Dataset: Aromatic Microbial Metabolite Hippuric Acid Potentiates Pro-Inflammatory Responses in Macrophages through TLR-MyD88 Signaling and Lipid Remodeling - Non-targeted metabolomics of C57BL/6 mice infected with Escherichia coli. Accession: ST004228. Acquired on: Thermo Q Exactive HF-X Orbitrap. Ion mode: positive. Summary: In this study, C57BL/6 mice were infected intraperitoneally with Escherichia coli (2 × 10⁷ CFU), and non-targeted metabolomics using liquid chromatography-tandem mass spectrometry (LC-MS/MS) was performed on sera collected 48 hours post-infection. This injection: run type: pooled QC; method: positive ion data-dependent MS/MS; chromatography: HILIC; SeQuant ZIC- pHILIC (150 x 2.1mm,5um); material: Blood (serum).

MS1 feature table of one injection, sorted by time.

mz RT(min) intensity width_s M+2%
181.027 1.97 1.3e7 3 -
239.140 1.97 9.9e6 4 -
190.108 2.00 7.7e6 9 -
171.113 2.02 1.6e7 12 -
194.085 2.02 1.5e7 16 -
104.071 2.02 1.2e7 3 -
141.114 2.02 8.9e6 8 -
212.096 2.03 7.3e7 10 4
104.071 2.06 1.2e7 10 -
74.097 2.08 1.8e7 12 -
74.097 2.18 1.7e7 4 -
192.160 2.32 1.5e7 9 -
192.160 2.49 1.6e7 17 -
202.181 2.62 3.0e7 8 -
139.123 2.65 8.2e6 21 -
151.097 2.67 9.9e6 17 -
195.123 2.73 9.0e6 39 -
520.341 2.74 1.2e8 37 3
522.357 2.74 3.6e7 42 -
568.341 2.74 2.1e7 38 -
123.056 2.74 2.1e7 8 -
192.160 2.74 1.4e7 8 -
496.341 2.76 1.9e8 37 4
186.086 2.78 1.8e7 2 -
202.181 2.79 9.7e8 5 1
102.092 2.79 1.9e7 4 -
148.043 2.79 1.4e7 4 -
111.054 2.79 1.3e7 3 -
426.322 2.79 1.2e7 4 -
355.264 2.79 9.2e6 4 -
50.544 2.79 9.1e6 5 -
123.056 2.81 8.8e7 6 1
266.152 2.81 6.3e7 4 -
153.066 2.82 1.0e8 6 1
247.108 2.82 1.8e7 4 -
154.050 2.82 1.6e7 5 -
134.060 2.84 5.9e7 6 -
114.092 2.90 9.8e6 10 -
203.184 2.93 1.9e7 10 -
74.097 2.99 8.7e6 26 -
212.096 3.13 2.8e7 20 -
220.118 3.21 3.8e7 4 -
212.096 3.21 2.9e7 5 -
114.092 3.23 1.1e7 30 -
220.118 3.31 5.7e7 8 -
202.181 3.31 4.2e7 8 -
212.096 3.31 3.0e7 8 -
153.066 3.31 8.0e6 13 -
202.181 3.53 3.2e7 27 -
114.092 3.53 1.1e7 21 -
114.092 3.81 9.7e6 8 -
232.155 3.83 3.4e7 23 1
212.096 3.87 3.4e7 28 -
202.181 3.94 1.7e7 9 -
114.067 3.98 1.2e7 4 -
114.092 3.98 1.0e7 13 -
212.096 4.02 3.5e7 17 -
114.067 4.13 8.7e7 3 -
114.067 4.15 1.4e8 3 -
115.070 4.22 9.4e6 8 -
114.067 4.27 2.3e8 8 -
115.070 4.30 1.1e7 4 -
227.126 4.31 9.2e6 5 -
141.066 4.31 9.0e6 8 -
114.067 4.37 1.9e8 3 -
137.081 4.45 2.2e7 5 -
114.067 4.47 1.5e8 10 -
218.139 4.50 7.9e6 8 -
137.081 4.51 2.3e7 2 -
212.096 4.55 2.4e7 4 -
326.199 4.55 1.7e7 17 2
114.092 4.55 1.0e7 7 -
137.081 4.58 3.0e7 9 1
114.092 4.61 1.0e7 35 -
212.096 4.64 2.3e7 13 -
114.067 4.66 1.9e7 4 -
61.040 4.71 5.1e7 3 -
61.040 4.73 9.8e7 4 -
121.072 4.73 3.5e7 3 -
61.040 4.75 1.3e8 3 -
61.040 4.78 1.9e8 4 -
121.072 4.78 5.9e7 3 -
61.040 4.79 1.7e8 3 -
218.139 4.81 1.7e7 20 -
61.040 4.82 2.2e8 3 -
61.040 4.83 2.2e8 3 -
114.092 4.83 8.2e6 12 -
121.072 4.85 1.1e8 2 -
61.040 4.86 2.9e8 2 -
61.040 4.87 2.9e8 3 -
61.040 4.89 2.9e8 3 -
85.132 4.89 1.2e7 6 -
218.139 4.90 1.3e7 6 -
61.040 4.93 3.3e8 3 -
121.072 4.94 1.4e8 5 -
102.066 4.94 1.0e7 8 -
61.040 4.96 2.9e8 4 -
61.040 4.97 3.5e8 3 -
85.132 4.98 2.3e7 6 -
61.040 5.00 3.1e8 3 -
85.133 5.01 2.6e7 5 -
76.076 5.01 9.6e6 8 -
121.072 5.03 1.3e8 8 -
61.040 5.04 3.2e8 7 -
85.132 5.05 3.3e7 4 -
114.092 5.05 8.3e6 8 -
212.096 5.07 1.3e7 8 -
61.040 5.08 2.4e8 5 -
85.132 5.10 3.7e7 3 -
114.067 5.10 7.8e6 5 -
85.132 5.13 4.0e7 4 -
137.046 5.13 1.4e7 18 -
137.046 5.15 1.4e7 8 -
212.096 5.15 1.4e7 5 -
166.087 5.15 1.4e7 4 -
121.072 5.18 6.9e7 8 -
76.076 5.18 2.1e7 7 -
61.040 5.21 1.6e8 6 -
85.132 5.21 5.7e7 5 -
114.092 5.22 8.5e6 5 -
85.132 5.24 6.3e7 6 -
120.081 5.25 2.7e7 5 -
114.067 5.25 1.2e7 6 -
85.132 5.26 7.0e7 3 -
85.132 5.28 8.0e7 2 -
76.076 5.32 2.9e7 9 -
114.092 5.32 1.0e7 10 -
166.087 5.33 9.6e7 7 -
144.102 5.33 9.3e6 8 -
120.081 5.35 4.7e7 6 -
212.096 5.35 2.2e7 12 -
176.114 5.35 1.6e7 6 -
61.040 5.36 1.2e8 9 -
114.067 5.36 1.2e7 12 -
144.102 5.38 9.2e6 13 -
85.132 5.40 9.6e7 6 -
76.076 5.40 2.9e7 10 -
135.102 5.42 7.7e6 7 -
129.105 5.43 8.7e6 8 -
76.076 5.44 2.7e7 10 -
85.132 5.46 9.8e7 11 -
166.087 5.47 1.6e8 18 -
120.081 5.47 6.7e7 7 -
129.105 5.49 9.4e6 16 -
176.114 5.51 2.6e7 17 -
120.081 5.54 6.2e7 6 -
212.096 5.54 2.8e7 20 -
118.087 5.54 2.5e7 5 -
204.124 5.55 1.2e7 4 -
61.040 5.57 1.0e8 5 -
121.072 5.57 2.8e7 18 -
114.092 5.57 1.1e7 19 -
198.088 5.57 1.0e7 23 -
120.081 5.58 5.3e7 5 -
189.088 5.58 1.3e7 20 -
112.051 5.62 1.2e7 7 -
61.040 5.64 9.3e7 7 -
171.113 5.64 7.8e6 14 -
118.087 5.65 1.1e8 6 -
204.124 5.69 7.5e7 6 -
114.092 5.70 9.7e6 5 -
85.133 5.72 1.9e7 3 -
112.051 5.72 1.6e7 11 -
61.040 5.74 8.3e7 4 -
85.132 5.76 2.1e7 11 -
114.092 5.77 1.1e7 14 -
118.086 5.78 4.1e8 4 -
119.090 5.85 3.7e7 4 -
61.040 5.87 5.5e7 3 -
118.086 5.89 1.0e9 9 -
61.040 5.92 3.7e7 5 -
118.084 5.92 7.9e6 6 -
61.040 5.94 2.8e7 8 -
132.102 5.96 7.4e7 5 -
189.087 5.96 2.0e7 26 -
86.097 5.96 9.7e6 5 -
130.050 5.96 9.3e6 24 -
114.092 5.96 9.2e6 12 -
104.071 5.97 1.0e7 4 -
166.087 5.98 2.1e7 12 -
85.132 5.98 1.4e7 11 -
139.119 6.01 9.4e6 5 -
132.102 6.03 1.6e8 5 -
118.087 6.05 1.3e9 6 -
85.029 6.05 1.0e7 5 -
104.071 6.06 1.4e7 6 -
139.119 6.07 1.9e7 4 -
204.124 6.08 7.0e8 13 1
118.087 6.10 1.2e9 6 -
132.102 6.10 2.3e8 9 -
212.096 6.10 5.9e7 14 -
61.040 6.10 1.1e7 3 -
139.120 6.11 2.0e7 3 -
118.087 6.14 9.8e8 3 -
86.097 6.14 3.3e7 10 -
85.029 6.14 9.1e6 6 -
194.085 6.14 9.1e6 15 -
171.113 6.15 1.0e7 29 -
132.102 6.17 2.2e8 4 -
212.096 6.17 7.2e7 5 -
